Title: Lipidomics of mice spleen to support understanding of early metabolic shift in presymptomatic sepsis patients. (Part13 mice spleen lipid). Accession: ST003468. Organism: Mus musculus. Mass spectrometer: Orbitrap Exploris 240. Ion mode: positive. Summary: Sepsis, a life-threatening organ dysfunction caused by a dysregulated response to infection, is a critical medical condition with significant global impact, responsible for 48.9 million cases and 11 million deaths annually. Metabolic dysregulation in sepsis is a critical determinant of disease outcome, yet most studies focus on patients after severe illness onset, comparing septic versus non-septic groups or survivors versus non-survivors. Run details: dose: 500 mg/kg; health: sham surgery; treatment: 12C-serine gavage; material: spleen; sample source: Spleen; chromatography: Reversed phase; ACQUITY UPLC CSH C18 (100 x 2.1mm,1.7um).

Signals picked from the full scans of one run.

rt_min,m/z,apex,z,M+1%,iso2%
3.11,319.263,3.3e5,-,-,-
3.12,771.671,6.9e5,-,-,-
3.12,764.159,4.2e5,1,58,50
3.12,615.456,3.4e5,2,58,-
3.12,274.274,1.8e5,-,-,-
3.13,527.220,3.1e5,1,26,-
3.13,424.363,2.4e5,-,-,-
3.13,654.515,2.3e5,-,-,-
3.13,501.227,2.2e5,-,-,-
3.14,371.240,7.4e5,-,-,-
3.14,854.489,4.2e5,-,-,-
3.14,370.368,4.1e5,1,25,-
3.14,517.345,3.3e5,-,-,-
3.14,512.260,2.2e5,-,-,-
3.14,284.295,2.1e5,-,-,-
3.14,790.558,1.9e5,-,-,-
3.15,397.272,1.9e6,1,25,-
3.15,818.566,1.9e6,1,56,14
3.15,741.583,1.7e6,1,51,14
3.15,741.093,1.3e6,1,18,-
3.15,1121.866,8.9e5,1,77,31
3.15,785.599,8.2e5,1,71,35
3.15,853.539,7.7e5,1,49,17
3.15,763.053,7.3e5,1,39,-
3.15,760.647,7.1e5,1,46,-
3.15,768.579,7.0e5,-,-,-
3.15,376.342,6.3e5,1,22,-
3.15,762.569,6.1e5,-,-,-
3.15,427.290,5.5e5,1,46,-
3.15,549.454,4.9e5,-,-,-
3.15,785.548,4.6e5,1,48,-
3.15,768.651,4.0e5,-,-,-
3.15,869.564,3.3e5,1,81,-
3.15,765.608,3.2e5,1,29,-
3.15,983.709,3.0e5,2,174,-
3.15,947.207,2.8e5,-,-,-
3.15,805.568,2.6e5,-,-,-
3.15,890.466,2.4e5,-,-,-
3.15,459.239,2.4e5,-,-,-
3.15,745.491,2.1e5,-,-,-
